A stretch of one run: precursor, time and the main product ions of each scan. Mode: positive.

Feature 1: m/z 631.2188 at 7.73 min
205.0846 (999), 233.0785 (725), 569.3817 (607), 323.1544 (525), 572.3896 (466), 269.1100 (451), 251.0897 (444), 570.4042 (444), 252.0894 (399), 628.9081 (399)

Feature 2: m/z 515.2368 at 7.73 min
143.0164 (999), 115.0211 (462), 105.0009 (329), 145.0138 (207), 133.0306 (139), 161.0231 (126), 144.0185 (113), 146.8533 (63), 231.0506 (62), 116.0255 (61)

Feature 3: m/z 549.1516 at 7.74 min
225.0767 (999), 179.0720 (600), 489.3134 (540), 207.0667 (486), 133.0643 (468), 189.0530 (332), 135.0808 (299), 162.0630 (263), 437.2069 (257), 147.0415 (232)

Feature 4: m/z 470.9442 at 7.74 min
172.1147 (999), 116.0541 (342), 173.1192 (123), 286.0377 (118), 208.0748 (97), 218.0780 (85), 174.1092 (82), 235.9561 (79), 268.0243 (76), 117.0584 (74)

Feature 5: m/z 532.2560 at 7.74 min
143.0155 (999), 530.4097 (764), 529.3973 (720), 482.3825 (271), 144.0167 (202), 115.0216 (198), 217.1208 (198), 385.1653 (198), 284.3113 (174), 223.0645 (166)

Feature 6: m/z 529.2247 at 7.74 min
143.0165 (999), 105.0733 (409), 115.0245 (281), 133.0758 (247), 287.1406 (247), 105.0040 (238), 189.0579 (233), 284.2542 (228), 225.0773 (224), 135.0507 (214)

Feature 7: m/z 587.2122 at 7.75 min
440.9881 (999), 477.2469 (999), 376.3072 (877), 309.3477 (856), 321.1643 (856), 531.3759 (815), 521.3577 (795), 377.1223 (775), 255.2186 (734), 583.4016 (734)

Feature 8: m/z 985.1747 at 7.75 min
471.1050 (999), 172.1151 (907), 473.1016 (577), 472.1082 (285), 474.1031 (205), 116.0530 (196), 286.0346 (170), 173.1156 (154), 217.1065 (79), 475.0950 (66)

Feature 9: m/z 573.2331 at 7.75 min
324.3537 (999), 460.2679 (901), 540.8690 (881), 571.3307 (842), 240.9874 (803), 432.2713 (783), 491.3500 (745), 570.3658 (745), 240.9633 (725), 547.9694 (725)

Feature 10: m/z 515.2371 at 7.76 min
143.0167 (999), 115.0216 (246), 104.9997 (153), 144.0183 (135), 133.0323 (124), 145.0177 (94), 161.0276 (90), 108.0502 (63), 116.0200 (58), 116.0634 (58)

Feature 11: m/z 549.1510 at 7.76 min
225.0755 (999), 207.0651 (808), 489.3147 (804), 161.0594 (780), 189.0552 (515), 167.0689 (495), 433.2589 (451), 179.0700 (434), 377.1939 (424), 208.0745 (370)

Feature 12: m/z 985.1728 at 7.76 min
471.1032 (999), 172.1153 (884), 473.0988 (857), 472.1069 (380), 116.0533 (373), 286.0355 (219), 474.0959 (157), 128.1433 (140), 475.1072 (109), 537.3903 (97)

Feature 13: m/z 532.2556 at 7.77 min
529.4044 (999), 530.4169 (696), 143.0154 (624), 186.0840 (386), 109.1038 (298), 107.0348 (287), 185.0781 (287), 107.9675 (276), 145.0115 (270), 133.0275 (265)

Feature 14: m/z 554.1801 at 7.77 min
185.0814 (999), 552.3520 (693), 139.0715 (567), 326.3064 (447), 551.6277 (432), 106.0651 (418), 139.1333 (410), 492.3333 (403), 312.0453 (388), 414.3163 (380)

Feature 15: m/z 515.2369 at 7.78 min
143.0173 (999), 115.0213 (323), 105.0005 (200), 161.0282 (173), 144.0214 (144), 145.0111 (120), 116.0248 (111), 133.0308 (100), 113.0111 (91), 112.8864 (85)

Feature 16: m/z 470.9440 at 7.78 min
172.1147 (999), 116.0528 (314), 173.1192 (128), 286.0297 (94), 174.1091 (88), 236.0325 (66), 117.0554 (62), 448.0248 (57), 317.2066 (52), 96.8791 (46)

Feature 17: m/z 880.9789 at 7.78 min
471.1048 (999), 172.1159 (510), 473.1011 (503), 472.1064 (252), 474.1030 (177), 116.0540 (170), 173.1160 (76), 475.0954 (71), 288.0352 (64), 286.0359 (52)

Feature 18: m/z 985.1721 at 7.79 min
471.1046 (999), 473.1000 (542), 172.1144 (490), 116.0529 (271), 472.1059 (181), 474.1051 (145), 173.1134 (121), 128.1441 (106), 268.0244 (59), 270.0267 (57)

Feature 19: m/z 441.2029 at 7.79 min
129.9898 (999), 151.9815 (946), 300.1200 (857), 322.1386 (803), 236.1487 (767), 373.1709 (713), 304.0427 (678), 168.8680 (660), 199.7715 (625), 364.1980 (625)

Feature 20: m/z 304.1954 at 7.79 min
212.2386 (999), 148.9591 (500), 134.9397 (420), 172.1108 (420), 213.2411 (370), 230.2646 (290), 290.1330 (260), 226.9245 (240)

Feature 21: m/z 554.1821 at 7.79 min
551.3478 (999), 139.0738 (434), 551.6133 (377), 167.0672 (325), 491.3291 (316), 552.3521 (302), 185.0799 (283), 299.3206 (273), 121.0705 (259), 440.2343 (236)

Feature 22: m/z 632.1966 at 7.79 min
460.2784 (999), 518.3204 (879), 308.1485 (867), 216.1381 (686), 169.0499 (674), 158.9680 (662), 107.0471 (650), 260.1353 (638), 133.0689 (614), 187.0954 (614)

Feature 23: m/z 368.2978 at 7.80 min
160.9707 (999), 272.0037 (672), 122.1316 (653), 324.3156 (634), 314.0103 (615), 282.8600 (576), 174.9637 (269), 131.9474 (96)

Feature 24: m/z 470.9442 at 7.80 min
172.1153 (999), 116.0525 (878), 288.0375 (106), 128.1154 (75), 209.0675 (72), 185.0781 (70), 343.8803 (70), 116.0738 (67), 128.1446 (58), 192.0332 (58)

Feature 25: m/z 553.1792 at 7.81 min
551.6282 (999), 167.0710 (452), 551.3531 (403), 439.2241 (353), 551.4296 (313), 550.6252 (283), 121.0715 (268), 379.1868 (268), 131.1018 (263), 186.0976 (249)

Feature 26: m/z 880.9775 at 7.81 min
471.1039 (999), 473.1017 (604), 172.1148 (537), 472.1095 (260), 474.1046 (202), 286.0349 (148), 475.1031 (145), 116.0537 (139), 288.0289 (82), 220.0693 (80)

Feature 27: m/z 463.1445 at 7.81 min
351.1777 (999), 289.0627 (708), 382.1829 (696), 277.1013 (582), 233.0515 (569), 397.3096 (569), 162.9359 (556), 193.0136 (556), 354.1760 (531), 95.0833 (506)

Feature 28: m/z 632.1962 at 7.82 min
520.2810 (999), 629.4237 (879), 157.1004 (813), 211.0926 (799), 308.1446 (719), 184.0777 (693), 205.0837 (693), 630.3864 (693), 460.2678 (640), 184.8835 (626)

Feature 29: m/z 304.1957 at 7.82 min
212.2327 (999), 217.1003 (333), 121.0978 (216), 145.9839 (197), 175.9800 (31)

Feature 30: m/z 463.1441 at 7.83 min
351.1748 (999), 328.1574 (739), 141.0605 (709), 162.9363 (709), 192.0059 (666), 164.9291 (637), 245.0115 (637), 140.9541 (608), 142.0883 (579), 446.3166 (579)

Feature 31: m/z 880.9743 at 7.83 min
471.1017 (999), 473.1031 (566), 172.1166 (494), 116.0532 (177), 472.1093 (152), 268.0256 (128), 475.0969 (127), 173.1170 (120), 537.3841 (101), 288.0365 (83)

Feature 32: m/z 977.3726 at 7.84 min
463.2999 (999), 464.3097 (293), 465.3111 (236), 537.3902 (235), 538.3848 (156), 466.3156 (107), 459.3273 (96), 463.1456 (90), 539.3943 (87), 270.2932 (84)

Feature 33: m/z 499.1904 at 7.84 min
369.2141 (999), 158.9596 (969), 223.0973 (820), 408.8739 (671), 184.8943 (656), 301.1072 (656), 441.2560 (626), 249.8012 (611), 460.3299 (581), 368.3426 (522)

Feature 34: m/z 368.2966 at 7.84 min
365.1942 (999), 173.0107 (734), 324.3285 (734), 299.1522 (693), 284.2041 (591), 333.2026 (571), 253.0296 (550), 292.2968 (489), 281.0456 (387), 325.0210 (326)

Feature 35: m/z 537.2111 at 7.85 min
155.0744 (999), 236.1310 (982), 501.4748 (982), 438.5100 (932), 104.9900 (864), 293.3258 (864), 534.8835 (847), 248.0525 (830), 526.4474 (796), 488.2063 (779)

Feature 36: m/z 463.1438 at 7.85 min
401.2518 (999), 183.0777 (864), 249.1446 (845), 216.9836 (826), 141.0725 (788), 377.1927 (788), 184.0701 (749), 345.2260 (749), 351.1719 (749), 112.0529 (730)

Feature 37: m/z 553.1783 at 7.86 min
550.6282 (999), 551.6281 (807), 284.2717 (703), 550.6810 (440), 472.3582 (424), 338.1953 (408), 185.8973 (400), 299.3536 (400), 298.3374 (392), 314.1804 (368)

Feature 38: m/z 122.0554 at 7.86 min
106.0664 (999), 107.0747 (628), 108.0692 (363), 117.1491 (303), 103.0514 (272), 105.0818 (227)

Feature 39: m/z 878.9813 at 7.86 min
471.1073 (999), 473.1016 (623), 172.1151 (533), 472.1057 (208), 366.1425 (170), 474.1049 (163), 475.1048 (157), 116.0532 (148), 288.0372 (142), 268.0308 (135)

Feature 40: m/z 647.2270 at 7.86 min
121.0137 (999), 535.3267 (808), 591.4152 (758), 137.0056 (666), 536.3206 (583), 644.4266 (500), 173.1052 (450), 262.1558 (441), 221.0838 (433), 320.1494 (416)

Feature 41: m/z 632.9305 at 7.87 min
248.1275 (999), 205.1241 (554), 293.1683 (527), 266.1415 (520), 237.1477 (404), 520.2825 (390), 157.0510 (376), 320.8691 (376), 600.4131 (376), 156.0400 (363)

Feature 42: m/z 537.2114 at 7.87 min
369.2230 (999), 370.2004 (540), 521.2180 (526), 369.1955 (511), 252.8772 (415), 247.1975 (400), 430.8334 (370), 489.3267 (363), 344.6604 (355), 505.7227 (355)

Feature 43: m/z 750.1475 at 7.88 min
709.3802 (999), 711.3748 (631), 710.3797 (584), 693.3444 (277), 712.3825 (277), 507.2093 (151), 747.5214 (138), 694.3624 (130), 654.3140 (128), 695.3593 (116)

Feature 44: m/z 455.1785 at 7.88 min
428.3377 (999), 453.2820 (840), 195.9144 (820), 184.8918 (799), 391.7209 (799), 179.1031 (780), 384.9358 (760), 418.3012 (680), 256.2950 (660), 345.3813 (620)

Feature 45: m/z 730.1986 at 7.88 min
728.4984 (999), 727.5114 (388), 728.0133 (336), 306.1667 (301), 231.1570 (272), 328.1517 (259), 728.3087 (255), 611.4147 (246), 686.4485 (223), 300.1556 (207)

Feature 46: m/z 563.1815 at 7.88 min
561.3962 (999), 560.3846 (518), 357.1497 (416), 193.0805 (372), 451.9947 (372), 113.9634 (343), 153.0979 (328), 124.0419 (313), 213.1134 (306), 251.1371 (299)

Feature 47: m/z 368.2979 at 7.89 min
186.2255 (999), 133.1060 (925), 283.2524 (925), 185.9868 (869), 217.1272 (869), 338.8691 (703), 303.8526 (684), 99.0680 (647), 214.1665 (647), 154.8043 (592)

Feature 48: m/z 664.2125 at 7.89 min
311.3014 (999), 661.4539 (915), 121.0140 (891), 283.2563 (794), 479.2589 (734), 391.2522 (650), 244.1279 (626), 613.7710 (602), 593.0425 (566), 277.1657 (542)

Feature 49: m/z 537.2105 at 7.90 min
173.1365 (999), 274.3430 (950), 513.9547 (918), 172.0096 (902), 396.3587 (821), 519.8099 (821), 203.1533 (806), 251.9545 (789), 257.1111 (789), 181.1199 (773)

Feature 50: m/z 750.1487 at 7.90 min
709.3811 (999), 710.3875 (790), 711.3799 (535), 693.3279 (216), 695.3414 (165), 712.3773 (146), 537.3949 (131), 538.3722 (117), 388.2225 (111), 696.3491 (104)

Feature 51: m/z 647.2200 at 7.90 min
234.1449 (999), 586.4016 (561), 223.0981 (555), 362.1497 (550), 280.1566 (510), 643.4237 (469), 224.0954 (413), 584.3957 (413), 137.0065 (408), 645.4069 (408)

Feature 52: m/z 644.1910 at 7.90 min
642.4263 (999), 137.0103 (445), 586.4000 (389), 234.1549 (324), 472.2632 (309), 320.1510 (259), 587.4185 (253), 532.2910 (250), 246.1476 (245), 535.3101 (242)

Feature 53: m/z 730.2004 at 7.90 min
728.4948 (999), 727.4970 (371), 300.1584 (288), 272.1617 (278), 320.8603 (230), 226.9448 (216), 201.0934 (209), 442.2327 (196), 265.9589 (185), 313.2988 (185)

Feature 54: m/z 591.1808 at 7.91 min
589.4105 (999), 479.2661 (657), 368.1328 (495), 231.0842 (485), 442.7584 (485), 173.0972 (466), 320.8616 (457), 355.8754 (457), 208.0647 (438), 270.8892 (438)

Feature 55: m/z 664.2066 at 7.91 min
662.4721 (999), 662.4327 (536), 661.4698 (514), 311.2966 (477), 312.2921 (448), 264.0053 (389), 121.0126 (382), 227.9530 (352), 435.2647 (338), 619.4194 (338)

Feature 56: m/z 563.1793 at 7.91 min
561.3925 (999), 151.0776 (454), 560.3932 (454), 179.0701 (382), 158.9659 (374), 503.3356 (362), 197.0805 (354), 451.2332 (263), 560.4338 (239), 153.0953 (215)

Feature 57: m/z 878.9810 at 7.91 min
471.1042 (999), 473.1049 (439), 226.9510 (244), 116.0519 (224), 172.1156 (224), 472.1099 (197), 537.3979 (170), 365.1412 (151), 268.0240 (146), 421.2037 (140)

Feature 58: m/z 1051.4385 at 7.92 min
537.3942 (999), 538.3966 (407), 539.3926 (157), 540.3951 (19), 327.0517 (17), 541.5134 (17), 290.0759 (17), 316.7890 (17), 536.4354 (16), 202.0881 (16)

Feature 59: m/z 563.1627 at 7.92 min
179.0720 (999), 451.2275 (482), 197.0807 (460), 560.3904 (368), 151.0748 (327), 561.3970 (316), 391.2106 (223), 452.2337 (210), 236.1206 (203), 133.0631 (192)

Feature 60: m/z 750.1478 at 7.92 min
709.3783 (999), 710.3829 (440), 711.3798 (425), 693.3451 (257), 712.3813 (203), 694.3682 (132), 653.3145 (96), 631.4161 (79), 747.5143 (75), 331.1425 (68)

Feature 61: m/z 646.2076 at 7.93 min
643.4236 (999), 642.4086 (964), 644.4120 (786), 121.0133 (773), 642.9243 (717), 474.2846 (630), 320.1451 (543), 584.3904 (539), 586.4016 (473), 137.0105 (408)

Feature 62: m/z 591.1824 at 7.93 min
184.8884 (999), 479.2643 (740), 385.1789 (713), 310.3045 (688), 589.4320 (674), 298.6844 (623), 155.0147 (610), 162.0561 (597), 371.1718 (597), 261.1093 (584)

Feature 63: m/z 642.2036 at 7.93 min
296.1513 (999), 121.0112 (866), 246.1448 (866), 171.0170 (856), 255.2327 (815), 585.3923 (805), 624.8801 (744), 640.4229 (713), 278.1405 (703), 280.1552 (703)

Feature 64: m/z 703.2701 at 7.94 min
591.3831 (999), 479.2631 (706), 592.3925 (532), 367.1400 (528), 480.2664 (277), 335.2186 (216), 599.1745 (209), 309.1452 (200), 461.2477 (200), 349.1243 (187)

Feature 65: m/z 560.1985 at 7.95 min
558.3733 (999), 236.1279 (557), 448.2681 (552), 446.2550 (429), 181.1226 (382), 503.3304 (366), 197.0801 (327), 500.3748 (280), 334.1336 (199), 276.1105 (191)

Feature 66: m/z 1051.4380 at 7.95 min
537.3947 (999), 538.3960 (501), 539.4001 (113), 540.4022 (45), 325.3012 (32), 251.9640 (31), 537.5238 (29), 197.8106 (29), 329.1427 (29), 122.1010 (28)

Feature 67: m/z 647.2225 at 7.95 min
223.0946 (999), 645.4283 (669), 205.0881 (665), 474.2881 (572), 535.3260 (516), 280.1531 (488), 586.3961 (488), 534.3022 (451), 234.1415 (439), 472.2752 (439)

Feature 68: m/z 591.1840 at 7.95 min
479.2615 (999), 589.3875 (809), 588.4117 (521), 461.2502 (471), 368.0832 (422), 589.4317 (408), 314.2825 (373), 184.8944 (366), 279.1438 (366), 450.7343 (316)

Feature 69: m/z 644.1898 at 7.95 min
642.4212 (999), 477.3091 (839), 586.4088 (740), 474.2768 (522), 584.3947 (511), 280.1539 (474), 121.0109 (460), 283.2582 (426), 535.3125 (419), 229.1369 (378)

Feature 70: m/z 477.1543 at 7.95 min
365.1956 (999), 153.0569 (668), 366.1955 (327), 327.2209 (278), 417.2855 (225), 475.0414 (214), 187.9434 (203), 107.0473 (180), 449.2356 (176), 475.3885 (176)

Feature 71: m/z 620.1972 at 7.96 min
618.4091 (999), 617.4601 (701), 238.1444 (511), 166.0943 (496), 578.9547 (457), 329.2355 (442), 242.9497 (412), 240.9600 (404), 580.3190 (381), 181.1063 (373)

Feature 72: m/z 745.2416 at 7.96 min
685.4677 (999), 663.4833 (597), 686.4786 (570), 742.5172 (500), 709.3731 (483), 249.1602 (440), 520.3819 (440), 379.2206 (429), 491.3426 (407), 277.1573 (391)

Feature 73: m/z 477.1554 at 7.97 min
153.0551 (999), 365.1936 (521), 366.1978 (291), 305.1741 (184), 253.0706 (162), 116.0508 (104), 367.1854 (94), 154.0566 (92), 132.1250 (69), 99.1017 (68)

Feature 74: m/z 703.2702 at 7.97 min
591.3847 (999), 479.2584 (898), 592.3885 (430), 367.1325 (303), 329.2440 (207), 701.4800 (192), 593.4031 (190), 617.4201 (172), 349.1290 (152), 591.4546 (152)

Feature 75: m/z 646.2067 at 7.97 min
586.4084 (999), 223.0956 (838), 262.1460 (525), 234.1516 (407), 205.0840 (372), 280.1539 (367), 474.2790 (347), 534.3060 (275), 644.4073 (270), 298.1644 (241)

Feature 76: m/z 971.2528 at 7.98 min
897.5127 (999), 898.5134 (739), 915.5309 (341), 869.4980 (280), 870.5240 (251), 858.4528 (228), 830.4512 (217), 333.1039 (215), 801.5695 (203), 954.5892 (197)

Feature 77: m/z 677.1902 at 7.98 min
617.4268 (999), 618.4112 (815), 279.0852 (802), 531.0513 (789), 674.4469 (736), 280.1024 (723), 296.1823 (723), 537.3870 (723), 167.8560 (697), 418.2197 (697)

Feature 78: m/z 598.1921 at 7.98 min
595.3820 (999), 505.3462 (882), 406.1744 (830), 453.1759 (726), 144.0751 (713), 412.2458 (636), 180.9992 (597), 506.3508 (597), 118.0945 (584), 158.9673 (584)

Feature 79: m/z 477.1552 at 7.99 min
153.0540 (999), 365.1907 (671), 366.1948 (375), 125.0591 (319), 305.1721 (319), 475.2953 (264), 171.0645 (255), 417.2937 (215), 172.1140 (203), 193.0439 (197)

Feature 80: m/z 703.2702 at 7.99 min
479.2625 (999), 591.3793 (750), 592.3871 (638), 367.1397 (425), 480.2673 (421), 461.2429 (319), 158.9621 (223), 593.3897 (217), 517.3040 (214), 618.3941 (204)

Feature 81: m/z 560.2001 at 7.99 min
500.3707 (999), 197.0802 (809), 388.2457 (710), 236.1283 (573), 448.2673 (563), 305.1721 (561), 190.1228 (529), 179.0704 (433), 498.3520 (356), 237.1326 (349)

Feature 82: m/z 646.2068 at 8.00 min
586.4067 (999), 644.3958 (749), 587.4142 (726), 216.1360 (679), 526.3807 (679), 590.4023 (664), 302.1344 (598), 474.2775 (556), 234.1471 (509), 642.9209 (500)

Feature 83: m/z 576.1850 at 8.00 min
574.3784 (999), 573.3877 (944), 573.4521 (944), 569.4636 (681), 177.0260 (571), 536.7578 (549), 168.9380 (527), 497.5330 (505), 371.1629 (494), 423.1382 (494)

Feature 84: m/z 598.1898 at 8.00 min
595.4103 (999), 319.2200 (967), 283.2575 (935), 178.9964 (902), 457.3371 (886), 211.9931 (822), 552.3254 (790), 563.3438 (790), 200.9493 (741), 196.9755 (725)

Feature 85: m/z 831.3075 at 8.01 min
720.4601 (999), 829.6367 (857), 828.5107 (842), 197.9502 (828), 771.4841 (828), 355.2110 (799), 828.5536 (799), 719.4351 (785), 737.0674 (785), 334.1756 (771)

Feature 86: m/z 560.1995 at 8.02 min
500.3605 (999), 501.3638 (853), 197.0774 (714), 236.1309 (699), 448.2656 (692), 386.2299 (500), 163.1110 (482), 190.1243 (471), 558.3737 (467), 234.1125 (399)

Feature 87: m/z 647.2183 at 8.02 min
586.4053 (999), 121.0138 (889), 414.2635 (758), 189.1236 (606), 474.2607 (503), 645.4290 (503), 284.1452 (496), 244.1366 (462), 643.4326 (462), 534.3036 (455)

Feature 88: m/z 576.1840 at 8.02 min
574.4079 (999), 122.0941 (735), 160.1132 (735), 573.4747 (666), 236.1302 (652), 124.0903 (624), 133.0837 (624), 371.1511 (624), 502.3159 (610), 226.2143 (583)

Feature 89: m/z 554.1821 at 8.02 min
551.6229 (999), 423.6534 (795), 234.1038 (785), 303.1478 (764), 391.2770 (734), 180.1188 (713), 550.6337 (713), 552.6472 (683), 252.1192 (652), 385.1923 (632)

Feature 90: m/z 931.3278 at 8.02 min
477.3155 (999), 478.3207 (337), 153.0531 (217), 365.1915 (138), 480.3278 (77), 929.6459 (54), 377.8257 (48), 171.0677 (46), 366.2012 (46), 929.6805 (46)

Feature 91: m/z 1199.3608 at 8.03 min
219.1730 (999), 922.5547 (999), 592.8274 (922), 576.3892 (799), 651.9624 (769), 465.2271 (723), 1197.7076 (676), 189.0605 (661), 220.1784 (645), 406.1933 (645)

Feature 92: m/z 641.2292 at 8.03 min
152.9965 (999), 477.3149 (955), 137.0097 (729), 365.1978 (547), 639.3953 (534), 283.2647 (528), 373.2935 (515), 171.0119 (465), 255.2374 (452), 317.1841 (427)

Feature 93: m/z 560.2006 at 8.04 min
236.1279 (999), 448.2594 (803), 500.3660 (761), 388.2452 (525), 254.1421 (470), 162.1267 (449), 190.1215 (437), 389.2494 (419), 107.0471 (336), 305.1667 (336)

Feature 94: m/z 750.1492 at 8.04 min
709.3755 (999), 711.3763 (644), 710.3812 (470), 712.3823 (198), 693.3443 (182), 695.3471 (111), 694.3398 (86), 655.3127 (78), 654.3098 (77), 747.5024 (76)

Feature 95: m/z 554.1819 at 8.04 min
391.2818 (999), 236.1247 (376), 279.1527 (300), 550.6307 (264), 392.2980 (250), 444.2832 (228), 552.6193 (210), 545.5816 (203), 210.1191 (199), 443.2927 (199)

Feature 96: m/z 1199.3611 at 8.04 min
219.1715 (999), 921.5821 (749), 564.2183 (567), 747.5082 (522), 900.6103 (507), 923.6082 (462), 659.4997 (454), 242.1565 (431), 537.3889 (431), 704.5354 (424)

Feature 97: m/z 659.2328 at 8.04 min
353.2037 (999), 269.1471 (794), 547.3381 (788), 599.4297 (788), 333.1384 (776), 334.1257 (714), 548.3316 (645), 122.0985 (621), 578.4604 (621), 331.1913 (590)

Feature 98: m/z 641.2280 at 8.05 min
477.3174 (999), 391.3048 (345), 478.3187 (311), 317.1793 (284), 283.2647 (274), 365.1961 (244), 335.1900 (240), 122.0963 (213), 479.3315 (213), 434.9109 (207)

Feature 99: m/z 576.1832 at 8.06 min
573.4254 (999), 122.0964 (762), 240.9581 (762), 168.9351 (580), 184.8866 (475), 574.4201 (454), 187.8229 (377), 200.8701 (377), 123.1201 (370), 118.9457 (356)

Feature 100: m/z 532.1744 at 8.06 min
184.8886 (999), 530.3318 (722), 158.9669 (699), 244.1303 (666), 144.0712 (577), 329.2444 (566), 532.1696 (544), 164.1067 (500), 255.1513 (488), 334.7844 (488)

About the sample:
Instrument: maXis
Study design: A library of natural product phytochemical standards was analysed by LC-MS/MS to build spectral library entries. Each well holds a pooled mixture of compounds from one library plate row, with no biological comparison.
Run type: standard
Extract: methanol
Material: RIBALININE
Method: Bruker maXis qTOF, C18, positive ESI, data-dependent MS/MS
Study: Pretwick Phytochemical Library (NIH)
